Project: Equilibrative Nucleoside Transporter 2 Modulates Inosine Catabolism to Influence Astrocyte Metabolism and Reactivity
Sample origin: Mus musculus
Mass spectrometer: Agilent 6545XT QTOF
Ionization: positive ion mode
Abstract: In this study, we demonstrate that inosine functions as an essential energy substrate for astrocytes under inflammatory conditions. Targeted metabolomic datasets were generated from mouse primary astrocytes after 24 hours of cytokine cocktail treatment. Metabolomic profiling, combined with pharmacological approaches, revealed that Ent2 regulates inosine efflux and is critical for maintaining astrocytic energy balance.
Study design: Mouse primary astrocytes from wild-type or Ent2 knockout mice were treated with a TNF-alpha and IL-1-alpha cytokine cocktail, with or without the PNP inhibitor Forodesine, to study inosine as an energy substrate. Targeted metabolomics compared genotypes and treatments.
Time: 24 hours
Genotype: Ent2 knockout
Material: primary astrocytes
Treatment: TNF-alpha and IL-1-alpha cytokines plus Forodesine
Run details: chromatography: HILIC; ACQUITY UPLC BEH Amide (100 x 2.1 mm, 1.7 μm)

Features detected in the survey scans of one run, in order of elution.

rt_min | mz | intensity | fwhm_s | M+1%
4.18 | 155.117 | 3.5e2 | 3 | -
4.19 | 244.901 | 7.2e2 | 3 | -
4.19 | 200.912 | 4.5e2 | 3 | -
4.21 | 276.191 | 7.3e2 | 4 | -
4.22 | 55.054 | 5.3e2 | 84 | -
4.23 | 269.233 | 1.4e3 | 16 | -
4.23 | 169.133 | 7.7e2 | 15 | -
4.23 | 100.075 | 4.8e2 | 10 | -
4.23 | 186.197 | 4.0e2 | 44 | -
4.23 | 130.050 | 3.2e2 | 6 | -
4.24 | 614.019 | 3.9e2 | 2 | -
4.25 | 172.181 | 9.8e2 | 67 | -
4.25 | 598.046 | 4.1e2 | 4 | -
4.25 | 113.071 | 2.8e2 | 3 | -
4.27 | 195.003 | 8.9e2 | 6 | -
4.27 | 254.018 | 3.4e2 | 2 | -
4.27 | 213.207 | 3.4e2 | 9 | -
4.28 | 82.065 | 1.4e3 | 74 | -
4.28 | 291.974 | 9.2e2 | 7 | -
4.28 | 143.154 | 7.5e2 | 74 | -
4.28 | 276.000 | 7.5e2 | 6 | -
4.28 | 370.216 | 7.1e2 | 9 | -
4.28 | 238.044 | 4.2e2 | 5 | -
4.28 | 252.904 | 3.0e2 | 5 | -
4.28 | 113.115 | 8.0e2 | 57 | -
4.28 | 222.113 | 3.2e2 | 8 | -
4.29 | 125.071 | 2.5e2 | 3 | -
4.30 | 82.998 | 3.5e2 | 12 | -
4.30 | 438.722 | 3.1e2 | 4 | -
4.30 | 86.060 | 3.0e2 | 4 | -
4.31 | 358.216 | 7.4e2 | 10 | -
4.31 | 420.750 | 7.0e2 | 13 | -
4.31 | 95.060 | 3.6e2 | 13 | -
4.31 | 156.077 | 3.5e2 | 8 | -
4.31 | 82.914 | 3.5e2 | 13 | -
4.31 | 184.180 | 3.3e2 | 6 | -
4.31 | 273.192 | 2.9e2 | 4 | -
4.31 | 476.716 | 2.8e2 | 6 | -
4.31 | 300.812 | 2.6e2 | 2 | -
4.32 | 436.724 | 6.1e2 | 15 | -
4.32 | 314.786 | 4.8e2 | 14 | -
4.32 | 364.199 | 3.5e2 | 3 | -
4.32 | 90.110 | 3.0e2 | 7 | -
4.33 | 354.779 | 8.0e2 | 18 | -
4.33 | 322.831 | 3.5e2 | 15 | -
4.33 | 370.753 | 3.4e2 | 10 | -
4.34 | 239.223 | 9.0e2 | 12 | -
4.34 | 109.076 | 3.3e2 | 3 | -
4.35 | 405.208 | 8.7e2 | 5 | -
4.37 | 298.813 | 9.6e2 | 15 | -
4.37 | 404.776 | 4.3e2 | 14 | -
4.38 | 130.050 | 3.2e2 | 4 | -
4.39 | 213.207 | 3.6e2 | 29 | -
4.40 | 140.126 | 6.1e2 | 56 | -
4.40 | 574.264 | 5.8e2 | 3 | -
4.40 | 108.080 | 2.7e2 | 3 | -
4.41 | 124.086 | 6.0e2 | 65 | -
4.43 | 381.079 | 7.8e2 | 5 | -
4.43 | 99.099 | 7.4e2 | 20 | -
4.43 | 202.179 | 3.4e2 | 3 | -
4.43 | 222.113 | 3.4e2 | 5 | -
4.43 | 156.149 | 2.9e2 | 9 | -
4.44 | 99.081 | 5.1e2 | 15 | -
4.45 | 96.080 | 1.2e3 | 74 | -
4.45 | 437.302 | 4.1e2 | 8 | -
4.46 | 348.068 | 4.7e2 | 2 | -
4.46 | 499.010 | 4.4e2 | 3 | -
4.46 | 290.134 | 3.8e2 | 3 | -
4.46 | 483.037 | 3.8e2 | 2 | -
4.47 | 260.069 | 1.2e3 | 3 | -
4.47 | 219.025 | 3.9e2 | 2 | -
4.47 | 125.071 | 2.6e2 | 2 | -
4.48 | 262.128 | 1.3e3 | 4 | -
4.48 | 496.996 | 8.0e2 | 4 | -
4.48 | 292.042 | 5.2e2 | 3 | -
4.49 | 481.021 | 8.3e2 | 3 | -
4.49 | 518.977 | 6.6e2 | 3 | -
4.49 | 226.210 | 4.5e2 | 9 | -
4.49 | 111.079 | 3.1e2 | 4 | -
4.50 | 534.950 | 4.5e2 | 2 | -
4.50 | 259.113 | 4.2e2 | 4 | -
4.51 | 185.176 | 8.1e2 | 7 | -
4.51 | 293.164 | 6.8e2 | 6 | -
4.51 | 263.925 | 4.8e2 | 3 | -
4.51 | 653.925 | 4.8e2 | 3 | -
4.51 | 429.239 | 3.2e2 | 7 | -
4.52 | 430.962 | 1.3e3 | 3 | -
4.52 | 468.918 | 1.0e3 | 3 | -
4.52 | 446.935 | 9.6e2 | 3 | -
4.52 | 229.979 | 9.3e2 | 4 | -
4.52 | 241.130 | 9.2e2 | 5 | -
4.52 | 258.181 | 7.4e2 | 8 | -
4.52 | 452.944 | 6.9e2 | 3 | -
4.52 | 57.034 | 5.1e2 | 4 | -
4.52 | 218.124 | 5.0e2 | 5 | -
4.52 | 675.907 | 4.8e2 | 2 | -
4.52 | 215.138 | 4.3e2 | 4 | -
4.52 | 131.034 | 3.2e2 | 3 | -
4.53 | 296.116 | 1.6e3 | 4 | -
4.53 | 207.998 | 9.9e2 | 3 | -
